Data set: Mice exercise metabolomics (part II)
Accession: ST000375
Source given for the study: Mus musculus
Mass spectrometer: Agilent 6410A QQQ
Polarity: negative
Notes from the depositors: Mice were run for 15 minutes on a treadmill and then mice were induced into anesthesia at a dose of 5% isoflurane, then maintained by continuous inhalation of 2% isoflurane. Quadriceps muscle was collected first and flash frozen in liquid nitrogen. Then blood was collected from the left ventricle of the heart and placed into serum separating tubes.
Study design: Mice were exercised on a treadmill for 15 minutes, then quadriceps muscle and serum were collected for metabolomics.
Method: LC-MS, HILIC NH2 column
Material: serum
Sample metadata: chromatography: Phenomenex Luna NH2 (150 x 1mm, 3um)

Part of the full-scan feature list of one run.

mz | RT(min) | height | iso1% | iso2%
517.270 | 15.77 | 7.8e2 | - | -
388.974 | 15.78 | 1.4e3 | - | -
289.912 | 15.78 | 1.3e3 | - | -
433.296 | 15.78 | 1.3e3 | - | -
257.931 | 15.78 | 1.2e3 | - | -
274.059 | 15.78 | 9.8e2 | - | -
444.242 | 15.78 | 9.5e2 | - | -
212.938 | 15.78 | 8.7e2 | - | -
333.802 | 15.78 | 8.6e2 | - | -
174.065 | 15.78 | 8.0e2 | - | -
177.042 | 15.78 | 7.6e2 | - | -
513.302 | 15.78 | 7.5e2 | - | -
219.851 | 15.80 | 1.7e3 | - | -
174.962 | 15.80 | 1.4e3 | - | -
270.903 | 15.80 | 8.8e2 | - | -
272.887 | 15.82 | 1.7e3 | - | -
136.895 | 15.82 | 1.2e3 | - | -
209.072 | 15.83 | 9.8e2 | - | -
515.281 | 15.83 | 7.7e2 | - | -
417.077 | 15.83 | 7.7e2 | - | -
176.052 | 15.85 | 1.3e3 | - | -
477.272 | 15.85 | 9.5e2 | - | -
313.912 | 15.85 | 9.4e2 | - | -
272.892 | 15.87 | 1.7e3 | - | -
171.145 | 15.87 | 1.0e3 | - | -
327.026 | 15.87 | 9.1e2 | - | -
248.056 | 15.87 | 8.0e2 | - | -
253.020 | 15.87 | 7.9e2 | - | -
309.104 | 15.88 | 1.4e3 | - | -
311.912 | 15.88 | 1.2e3 | - | -
249.097 | 15.88 | 1.0e3 | - | -
365.892 | 15.88 | 8.4e2 | - | -
329.032 | 15.88 | 8.2e2 | - | -
314.903 | 15.90 | 1.5e3 | - | -
338.975 | 15.90 | 1.3e3 | - | -
259.926 | 15.90 | 8.5e2 | - | -
129.097 | 15.90 | 8.0e2 | - | -
259.821 | 15.92 | 1.2e3 | - | -
132.870 | 15.92 | 8.6e2 | - | -
263.058 | 15.92 | 7.6e2 | - | -
155.950 | 15.92 | 7.6e2 | - | -
193.056 | 15.93 | 1.0e3 | - | -
488.285 | 15.93 | 9.4e2 | - | -
157.127 | 15.95 | 1.7e3 | - | -
261.065 | 15.95 | 1.6e3 | - | -
263.114 | 15.95 | 1.2e3 | - | -
257.927 | 15.95 | 1.0e3 | - | -
172.837 | 15.95 | 9.4e2 | - | -
59.017 | 15.95 | 9.0e2 | - | -
195.906 | 15.95 | 8.0e2 | - | -
444.246 | 15.97 | 8.1e2 | - | -
192.072 | 15.97 | 7.8e2 | - | -
313.908 | 15.97 | 7.5e2 | - | -
396.868 | 15.98 | 1.5e3 | 35 | -
344.012 | 15.98 | 1.2e3 | - | -
519.273 | 15.98 | 9.0e2 | - | -
161.848 | 16.00 | 2.2e3 | - | -
205.076 | 16.00 | 1.7e3 | - | -
159.850 | 16.00 | 1.6e3 | - | -
189.073 | 16.00 | 1.0e3 | - | -
198.958 | 16.00 | 8.6e2 | - | -
250.986 | 16.02 | 9.8e2 | - | -
144.068 | 16.02 | 7.8e2 | - | -
287.115 | 16.02 | 7.7e2 | - | -
199.173 | 16.02 | 7.4e2 | - | -
285.106 | 16.03 | 1.5e3 | - | -
433.295 | 16.03 | 1.4e3 | 41 | -
325.170 | 16.03 | 1.2e3 | - | -
201.113 | 16.03 | 1.2e3 | - | -
174.060 | 16.03 | 1.0e3 | - | -
256.242 | 16.03 | 9.9e2 | - | -
219.091 | 16.03 | 9.8e2 | - | -
163.844 | 16.03 | 8.5e2 | - | -
211.059 | 16.05 | 2.0e3 | - | -
214.916 | 16.05 | 1.8e3 | - | -
203.095 | 16.05 | 1.1e3 | - | -
243.162 | 16.05 | 1.1e3 | - | -
338.901 | 16.05 | 8.6e2 | - | -
170.837 | 16.05 | 7.6e2 | - | -
529.294 | 16.05 | 7.5e2 | - | -
209.940 | 16.07 | 2.0e3 | - | -
1040.038 | 16.07 | 1.3e3 | - | -
143.112 | 16.07 | 1.2e3 | - | -
370.874 | 16.07 | 1.0e3 | - | -
212.935 | 16.07 | 8.9e2 | - | -
463.274 | 16.07 | 7.9e2 | - | -
161.844 | 16.08 | 1.6e3 | - | -
335.800 | 16.08 | 7.5e2 | - | -
299.823 | 16.10 | 2.0e3 | - | -
161.049 | 16.10 | 1.4e3 | - | -
290.914 | 16.10 | 1.1e3 | - | -
121.033 | 16.10 | 8.0e2 | - | -
352.861 | 16.10 | 7.5e2 | - | -
173.963 | 16.12 | 1.3e3 | - | -
327.026 | 16.12 | 8.0e2 | - | -
237.001 | 16.18 | 1.2e3 | - | -
136.035 | 16.20 | 2.0e3 | - | -
433.304 | 16.20 | 1.5e3 | - | -
240.015 | 16.20 | 1.3e3 | - | -
314.973 | 16.20 | 1.1e3 | - | -
317.994 | 16.20 | 9.5e2 | - | -
501.275 | 16.22 | 1.3e3 | - | -
461.287 | 16.22 | 1.1e3 | - | -
444.249 | 16.22 | 1.0e3 | - | -
489.286 | 16.23 | 1.7e3 | - | -
194.916 | 16.25 | 2.2e3 | - | -
299.831 | 16.25 | 2.0e3 | - | -
174.966 | 16.25 | 1.4e3 | - | -
173.968 | 16.25 | 1.3e3 | - | -
221.853 | 16.25 | 1.2e3 | - | -
159.856 | 16.25 | 1.1e3 | - | -
335.910 | 16.25 | 9.5e2 | - | -
396.878 | 16.25 | 8.8e2 | - | -
542.078 | 16.27 | 8.1e2 | - | -
259.935 | 16.27 | 8.1e2 | - | -
212.944 | 16.27 | 7.6e2 | - | -
366.899 | 16.28 | 1.4e3 | - | -
488.293 | 16.28 | 1.1e3 | - | -
314.917 | 16.28 | 1.0e3 | - | -
188.065 | 16.28 | 8.9e2 | - | -
168.988 | 16.28 | 8.4e2 | - | -
339.039 | 16.30 | 1.2e3 | - | -
256.245 | 16.30 | 1.1e3 | - | -
250.992 | 16.30 | 8.3e2 | - | -
161.852 | 16.30 | 8.2e2 | - | -
172.844 | 16.30 | 7.7e2 | - | -
505.286 | 16.30 | 7.4e2 | - | -
134.900 | 16.33 | 1.7e3 | - | -
129.026 | 16.33 | 9.1e2 | - | -
156.953 | 16.33 | 7.4e2 | - | -
472.259 | 16.35 | 8.0e2 | - | -
162.845 | 16.37 | 2.1e3 | - | -
287.920 | 16.37 | 2.1e3 | - | -
157.130 | 16.37 | 1.7e3 | - | -
136.941 | 16.37 | 1.6e3 | - | -
285.106 | 16.37 | 1.5e3 | - | -
264.048 | 16.37 | 1.4e3 | - | -
343.026 | 16.37 | 7.9e2 | - | -
199.812 | 16.38 | 1.7e3 | - | -
261.063 | 16.38 | 1.5e3 | - | -
96.974 | 16.38 | 1.3e3 | - | -
143.112 | 16.38 | 1.2e3 | - | -
171.142 | 16.38 | 9.6e2 | - | -
447.278 | 16.38 | 8.4e2 | - | -
421.004 | 16.38 | 7.7e2 | - | -
264.053 | 16.40 | 1.1e3 | - | -
705.997 | 16.40 | 1.1e3 | - | -
211.938 | 16.40 | 8.4e2 | - | -
164.842 | 16.40 | 7.8e2 | - | -
806.123 | 16.42 | 8.4e2 | - | -
170.839 | 16.43 | 9.4e2 | - | -
195.039 | 16.45 | 1.1e3 | - | -
195.910 | 16.45 | 7.4e2 | - | -
272.892 | 16.47 | 2.0e3 | 18 | -
115.082 | 16.47 | 1.3e3 | - | -
259.823 | 16.47 | 1.1e3 | - | -
143.116 | 16.47 | 1.0e3 | - | -
249.045 | 16.48 | 2.0e3 | - | -
96.970 | 16.48 | 1.9e3 | - | -
426.892 | 16.50 | 9.7e2 | - | -
260.924 | 16.50 | 7.5e2 | - | -
477.274 | 16.52 | 8.7e2 | - | -
444.912 | 16.53 | 1.4e3 | - | -
88.995 | 16.53 | 9.2e2 | - | -
259.931 | 16.55 | 1.0e3 | - | -
417.077 | 16.55 | 8.3e2 | - | -
290.951 | 16.57 | 1.9e3 | - | -
197.964 | 16.57 | 9.6e2 | - | -
444.242 | 16.57 | 9.4e2 | - | -
335.911 | 16.57 | 9.4e2 | - | -
192.968 | 16.57 | 7.8e2 | - | -
299.826 | 16.58 | 1.8e3 | - | -
513.298 | 16.58 | 8.2e2 | - | -
276.940 | 16.58 | 7.6e2 | - | -
314.910 | 16.60 | 1.4e3 | - | -
396.870 | 16.60 | 1.3e3 | - | -
193.061 | 16.60 | 1.2e3 | - | -
311.913 | 16.60 | 1.2e3 | - | -
208.079 | 16.60 | 1.1e3 | - | -
248.050 | 16.60 | 7.5e2 | - | -
137.032 | 16.62 | 2.0e3 | - | -
330.926 | 16.62 | 1.8e3 | 30 | -
489.288 | 16.62 | 1.7e3 | 32 | -
221.847 | 16.62 | 1.3e3 | - | -
250.986 | 16.62 | 1.1e3 | - | -
327.023 | 16.62 | 9.1e2 | - | -
253.018 | 16.62 | 8.0e2 | - | -
159.850 | 16.63 | 1.0e3 | - | -
581.372 | 16.63 | 7.8e2 | - | -
339.041 | 16.65 | 1.2e3 | - | -
211.937 | 16.65 | 1.1e3 | - | -
157.128 | 16.67 | 1.9e3 | - | -
173.963 | 16.67 | 1.9e3 | - | -
313.917 | 16.67 | 7.7e2 | - | -
447.277 | 16.67 | 7.5e2 | - | -
332.921 | 16.70 | 8.7e2 | - | -
134.898 | 16.72 | 1.6e3 | - | -
170.837 | 16.72 | 1.0e3 | - | -
444.241 | 16.72 | 8.9e2 | - | -
196.910 | 16.73 | 1.6e3 | - | -
